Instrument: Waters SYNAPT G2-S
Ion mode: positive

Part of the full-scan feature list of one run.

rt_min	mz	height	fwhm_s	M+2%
23.53	644.493	4.1e2	62	-
23.53	379.193	4.1e2	61	-
23.59	827.657	6.4e2	78	-
23.59	802.632	6.3e2	57	-
23.59	389.250	4.4e2	29	-
23.59	500.156	3.6e2	34	-
23.67	813.641	7.0e2	74	-
23.67	805.422	5.7e2	53	-
23.67	753.477	4.8e2	57	-
23.67	632.114	4.3e2	37	-
23.73	702.411	9.3e2	49	-
23.73	833.680	7.4e2	54	-
23.73	320.218	7.2e2	65	-
23.73	776.571	6.2e2	54	-
23.73	503.302	5.5e2	46	-
23.73	318.719	5.3e2	78	-
23.73	696.435	4.1e2	57	-
23.73	578.376	4.0e2	24	-
23.73	468.580	3.8e2	24	-
23.81	603.524	7.9e2	41	-
23.81	483.224	7.8e2	37	-
23.81	761.568	5.6e2	34	-
23.81	750.519	4.8e2	44	-
23.81	357.241	4.6e2	37	-
23.81	785.580	3.9e2	32	-
23.87	815.661	1.1e3	46	-
23.87	345.168	4.6e2	49	-
23.87	403.360	4.6e2	120	-
23.87	415.281	4.1e2	29	-
23.87	573.412	3.8e2	25	-
23.93	731.136	1.5e3	57	-
23.93	613.189	1.4e3	49	-
23.93	564.357	5.9e2	49	-
23.93	363.311	5.0e2	25	-
23.93	652.406	4.4e2	37	-
23.93	600.473	4.1e2	41	-
23.93	211.182	4.0e2	46	-
24.01	717.362	9.2e2	86	-
24.01	697.650	5.8e2	22	-
24.01	327.385	5.5e2	37	-
24.01	207.185	4.5e2	54	-
24.07	664.461	1.1e3	42	-
24.07	837.230	8.4e2	44	-
24.07	294.930	6.3e2	103	-
24.07	750.561	4.6e2	103	-
24.07	323.130	3.5e2	29	-
24.15	801.639	1.2e3	20	-
24.15	410.186	8.6e2	278	-
24.15	836.252	6.8e2	37	-
24.15	790.596	6.2e2	95	-
24.15	605.403	5.5e2	160	-
24.15	389.397	5.4e2	53	-
24.15	392.903	5.3e2	37	-
24.15	833.643	3.1e2	32	-
24.21	803.648	1.5e3	29	-
24.21	829.676	1.1e3	41	-
24.21	308.219	5.5e2	57	-
24.21	570.594	5.4e2	25	-
24.21	801.614	4.8e2	46	-
24.21	719.522	4.7e2	115	-
24.21	389.252	4.1e2	54	-
24.21	116.891	3.8e2	57	-
24.29	762.227	1.6e3	29	-
24.29	360.956	5.4e2	37	-
24.29	611.355	5.0e2	29	-
24.29	753.482	4.9e2	50	-
24.29	144.927	3.7e2	25	-
24.35	782.141	1.1e3	42	-
24.35	811.599	9.5e2	69	-
24.35	512.414	5.5e2	91	-
24.35	227.200	5.3e2	36	-
24.35	661.461	4.7e2	37	-
24.35	283.175	4.6e2	29	-
24.35	103.957	4.4e2	37	-
24.35	665.414	4.3e2	20	-
24.35	760.589	3.9e2	81	-
24.41	605.394	7.5e2	41	-
24.41	709.127	4.3e2	54	-
24.41	246.182	3.7e2	29	-
24.49	748.543	6.8e2	86	-
24.49	402.409	4.6e2	90	-
24.49	761.562	4.1e2	20	-
24.55	452.607	4.8e2	20	-
24.55	383.250	4.6e2	22	-
24.63	703.502	5.6e2	57	-
24.69	104.108	3.9e2	37	-
